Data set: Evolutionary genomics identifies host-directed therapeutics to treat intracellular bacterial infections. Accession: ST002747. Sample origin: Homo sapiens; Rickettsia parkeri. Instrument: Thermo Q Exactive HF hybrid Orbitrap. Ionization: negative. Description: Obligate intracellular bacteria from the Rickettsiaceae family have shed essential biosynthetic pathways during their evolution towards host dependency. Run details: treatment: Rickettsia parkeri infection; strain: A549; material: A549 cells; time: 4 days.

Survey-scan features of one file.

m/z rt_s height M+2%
367.244 723 1.4e6 -
778.597 723 4.0e5 -
620.465 723 2.3e5 -
277.217 723 2.1e5 -
243.899 723 5.1e5 -
878.667 723 3.1e5 -
806.628 723 2.5e5 -
383.144 723 2.3e5 -
1005.786 723 1.9e5 -
874.708 723 1.8e5 -
977.764 724 2.2e5 -
780.567 724 2.0e5 -
651.606 724 1.9e5 -
968.671 724 1.8e5 -
820.643 724 7.1e5 -
1082.898 724 4.5e5 -
297.280 724 1.7e5 -
892.683 724 7.4e5 -
519.406 724 7.3e5 -
1133.908 724 6.3e5 -
1108.914 724 3.3e5 -
665.537 724 2.5e5 -
301.787 724 2.4e5 -
561.304 724 2.0e5 -
1282.936 724 1.8e5 -
1044.882 725 2.8e5 -
581.527 725 2.7e5 -
1018.870 725 2.3e5 -
578.418 725 2.0e5 -
760.621 725 1.8e5 -
619.463 725 4.0e5 -
405.304 725 2.7e5 -
1064.888 726 3.6e5 -
1224.917 726 2.7e5 -
271.091 726 2.0e5 -
994.697 726 2.0e5 -
1037.868 726 1.9e5 75
595.543 726 5.4e5 -
621.475 726 4.8e5 -
615.540 726 4.4e5 -
893.683 726 4.0e5 -
849.633 726 3.2e5 -
942.786 726 2.9e5 -
680.556 726 2.4e5 -
1004.812 726 2.2e5 -
227.201 727 7.2e5 -
242.176 727 3.6e5 -
1135.911 727 3.6e5 -
419.320 727 1.5e6 -
367.358 727 8.4e5 -
223.984 727 4.8e5 -
516.406 727 3.6e5 -
369.301 727 2.6e5 -
443.284 727 2.4e5 -
624.578 727 2.3e5 -
1032.884 727 1.7e6 29
393.285 727 7.9e5 -
1084.913 727 5.5e5 -
1031.881 727 5.0e5 -
821.643 727 3.9e5 -
1005.863 727 3.9e5 -
418.326 727 2.2e5 -
366.226 727 1.9e5 -
268.117 727 1.9e5 -
779.596 727 1.8e5 -
391.259 727 1.8e5 -
394.263 728 8.8e5 -
233.154 728 6.3e5 -
1006.867 728 4.5e5 21
1059.832 729 6.0e5 -
1222.911 729 4.3e5 -
1120.883 729 3.4e5 -
1110.929 729 3.0e5 -
1015.826 729 2.9e5 -
586.328 729 2.9e5 -
652.525 729 2.6e5 -
1092.854 729 2.3e5 -
397.332 729 2.2e5 -
301.788 729 3.0e5 -
369.127 729 2.7e5 -
1163.897 729 2.6e5 -
1283.936 729 2.2e5 -
703.553 729 2.2e5 -
520.410 730 2.7e5 -
1060.835 730 6.0e5 -
395.389 730 5.3e5 -
481.332 730 2.5e5 -
607.459 730 2.2e5 -
269.212 730 3.6e5 -
622.478 730 2.9e5 -
1262.010 730 2.8e5 -
368.362 730 2.7e5 -
1005.776 730 2.0e5 -
292.192 731 6.9e5 -
297.243 731 6.7e5 -
1076.853 731 5.2e5 -
277.181 731 5.1e5 -
228.070 731 4.0e5 -
416.310 731 3.2e5 -
1077.840 731 2.6e5 -
1092.919 731 2.6e5 -
1248.931 731 2.4e5 -
1294.949 731 2.4e5 -
269.249 731 6.9e5 -
226.054 731 4.4e5 -
1066.902 731 3.8e5 -
1104.882 731 3.3e5 -
339.327 731 3.2e5 -
1112.943 731 3.1e5 -
533.422 731 2.5e5 -
1192.931 731 1.9e5 -
396.393 731 1.8e5 -
310.203 732 9.4e5 -
241.217 732 7.3e5 -
1086.930 732 6.7e5 -
1013.822 732 5.4e5 -
651.522 732 4.5e5 -
475.407 732 4.4e5 -
420.323 732 4.3e5 -
235.121 732 2.9e5 -
394.288 732 2.4e5 -
279.233 732 1.4e6 -
1060.914 732 1.2e6 25
1034.899 732 4.6e5 -
353.216 732 3.1e5 -
239.201 732 2.0e5 -
266.213 732 1.9e5 -
254.221 733 7.0e5 -
417.323 733 6.2e5 -
381.374 733 4.6e5 -
309.280 733 3.8e5 -
445.354 733 3.8e5 -
1093.854 733 2.5e5 -
271.228 733 2.3e5 -
435.341 733 1.9e5 -
311.296 733 3.8e5 -
338.198 733 3.1e5 -
1068.915 733 2.3e5 -
245.895 733 2.2e5 -
311.206 733 2.0e5 -
1077.831 733 2.0e5 -
708.528 733 1.8e5 -
285.271 733 2.6e5 -
1098.878 733 2.6e5 59
1018.905 733 2.6e5 -
381.232 733 2.5e5 -
1485.226 733 2.0e5 -
225.926 733 2.0e5 -
1296.953 733 1.8e5 -
236.105 734 7.0e5 -
1119.882 734 4.9e5 -
1206.953 734 4.3e5 -
1091.852 734 3.3e5 -
307.078 734 2.5e5 -
654.541 734 2.5e5 -
1143.925 734 2.0e5 -
616.543 734 1.9e5 -
242.220 734 1.9e5 -
1336.998 734 1.8e5 -
1055.868 734 8.8e5 -
267.233 734 5.7e5 -
307.264 734 4.5e5 -
1266.912 734 2.6e5 -
1094.933 734 2.6e5 -
1258.055 734 2.5e5 -
1140.975 734 2.2e5 -
1191.927 734 2.1e5 -
1205.882 734 1.9e5 -
1101.878 735 1.1e6 47
1114.960 735 3.5e5 -
1145.926 735 2.3e5 -
353.343 735 2.2e5 -
350.126 735 3.8e5 -
1088.946 735 3.3e5 -
293.143 735 2.3e5 -
1247.929 735 2.1e5 -
396.146 736 8.7e5 -
1205.951 736 4.9e5 -
1318.078 736 2.9e5 -
1209.924 736 2.4e5 -
1308.960 736 2.4e5 59
411.165 736 1.9e5 -
395.245 736 1.8e5 -
1374.143 736 1.8e5 -
1247.999 736 4.2e5 61
295.228 736 2.8e5 -
1265.911 736 2.4e5 -
425.364 737 2.0e5 -
1249.931 737 1.9e5 -
1142.992 737 2.3e5 -
1294.028 737 1.8e5 -
1375.205 737 3.4e5 -
1358.215 737 2.9e5 -
677.537 737 2.1e5 -
1256.049 738 3.6e5 -
1373.140 738 3.0e5 -
1431.168 738 5.4e5 -
1316.076 738 4.0e5 -
1389.118 738 3.5e5 -
1233.973 738 2.4e5 -
1307.959 738 2.4e5 -
274.181 738 1.8e5 -
424.178 739 4.4e5 -
1230.982 739 2.4e5 -
822.615 739 2.1e5 -
1416.142 739 1.8e5 -
1370.135 739 6.9e5 -
301.792 739 2.7e5 -
1250.962 739 2.2e5 -
341.966 739 1.8e5 -
221.154 740 6.7e5 -
1319.057 740 2.2e5 -
1328.089 740 5.0e5 -
1317.079 740 3.4e5 -
1257.051 740 3.3e5 -
1320.047 740 3.0e5 42
1417.250 740 1.8e5 -
1388.115 740 3.7e5 -
1426.279 740 3.0e5 -
1443.269 740 2.7e5 -
1187.932 740 2.7e5 -
355.187 741 2.5e5 -
1408.113 741 2.3e5 -
459.327 741 6.1e5 -
1293.029 741 2.1e5 -
1371.138 742 7.7e5 -
1319.047 742 2.8e5 -
1188.935 742 2.4e5 -
1432.168 743 4.0e5 -
460.331 743 2.3e5 -
305.216 743 2.0e5 -
466.304 743 1.8e5 -
352.213 743 9.8e5 -
327.191 743 2.0e5 -
291.200 743 2.7e5 -
1392.089 743 2.7e5 35
1406.104 743 2.2e5 -
1330.092 744 3.9e5 -
1390.117 744 2.6e5 -
1231.983 744 1.8e5 -
1372.139 744 6.2e5 -
1553.305 744 2.1e5 -
1430.165 745 5.0e5 -
290.969 746 4.3e5 -
269.131 746 3.0e5 -
373.198 746 2.6e5 -
1229.980 746 2.3e5 -
626.549 746 2.2e5 -
1442.176 746 2.1e5 -
1391.094 746 2.4e5 -
313.165 746 3.7e5 -
354.204 746 1.9e5 -
1503.200 746 1.8e5 -
313.175 747 1.7e5 -
397.227 747 4.8e5 -
1433.141 747 4.1e5 -
321.211 747 1.9e5 -
382.131 748 3.4e5 -
326.188 748 1.5e6 -
540.263 748 1.7e5 -
312.172 749 1.5e6 -
1434.136 749 4.3e5 39
327.180 749 4.2e5 -
356.172 750 4.1e5 -
310.177 750 2.1e5 -
337.206 750 3.7e5 -
341.196 751 2.1e5 -
1545.247 751 1.8e5 -
309.174 752 1.2e6 -
410.162 752 8.0e5 -
279.164 752 3.2e5 -
231.943 752 2.4e5 -
323.187 752 2.4e5 -
465.305 752 1.9e5 -
553.267 752 2.1e5 -
417.211 752 2.0e5 -
353.200 752 8.0e5 -
598.517 752 2.1e5 -
250.145 753 2.2e5 -
298.156 754 5.1e5 -
441.253 754 3.0e5 -
497.168 754 5.3e5 -
263.950 754 2.6e5 -
567.283 754 1.8e5 -
301.790 755 2.1e5 -
256.963 756 1.8e5 -
555.221 758 2.6e5 -
288.031 759 1.2e6 -
286.000 760 1.8e5 -
243.953 760 6.0e5 -
409.291 761 2.1e5 -
258.901 761 4.0e5 -
498.061 761 3.8e5 -
595.048 761 2.6e5 21
471.042 762 3.1e5 -
340.940 763 2.3e5 -
257.984 763 3.3e5 -
404.105 763 3.0e5 -
377.086 763 2.5e5 -
243.968 763 2.3e5 -
501.092 763 2.1e5 -
341.109 764 4.6e5 -
421.300 764 2.8e5 -
407.284 764 2.2e5 -
401.131 764 1.9e5 -
259.963 764 1.8e5 -
232.925 764 1.8e5 -
273.979 764 1.5e6 -
440.999 765 1.6e6 -
291.008 765 1.5e6 -
358.152 765 1.3e6 4
523.002 765 1.3e6 -
387.027 765 1.3e6 -
244.065 765 1.2e6 6
537.018 765 1.1e6 -
305.024 765 1.0e6 -
226.090 765 9.2e5 5
276.992 765 8.7e5 -
605.006 765 8.1e5 -
298.130 765 7.8e5 -
469.030 765 7.5e5 -
426.983 765 7.2e5 -
508.986 765 7.2e5 -
344.136 765 6.2e5 -
619.021 765 6.0e5 -
344.980 765 5.4e5 -
590.990 765 5.3e5 -
316.105 765 4.6e5 -
470.988 765 4.5e5 -
538.976 765 4.4e5 -
256.083 765 4.3e5 -
456.973 765 4.2e5 -
388.985 765 4.1e5 -
552.992 765 4.0e5 -
551.034 765 3.8e5 -
687.009 765 3.7e5 -
374.969 765 3.6e5 -
351.084 765 3.0e5 -
620.979 765 2.8e5 -
672.995 765 2.8e5 -
230.049 765 2.8e5 -
701.025 765 2.8e5 -
223.020 765 2.7e5 -
524.960 765 2.7e5 -
286.112 765 2.7e5 -
262.021 765 2.3e5 -
576.974 765 2.3e5 -
633.037 765 2.2e5 -
606.964 765 2.2e5 -
403.001 765 2.2e5 -
494.971 765 2.1e5 -
262.976 765 2.1e5 -
389.006 765 2.0e5 -
221.004 765 1.9e5 -
302.089 765 1.9e5 -
442.957 765 1.8e5 -
331.000 765 1.8e5 -
282.949 766 2.0e5 -
268.933 766 2.0e5 -
364.952 766 1.8e5 -
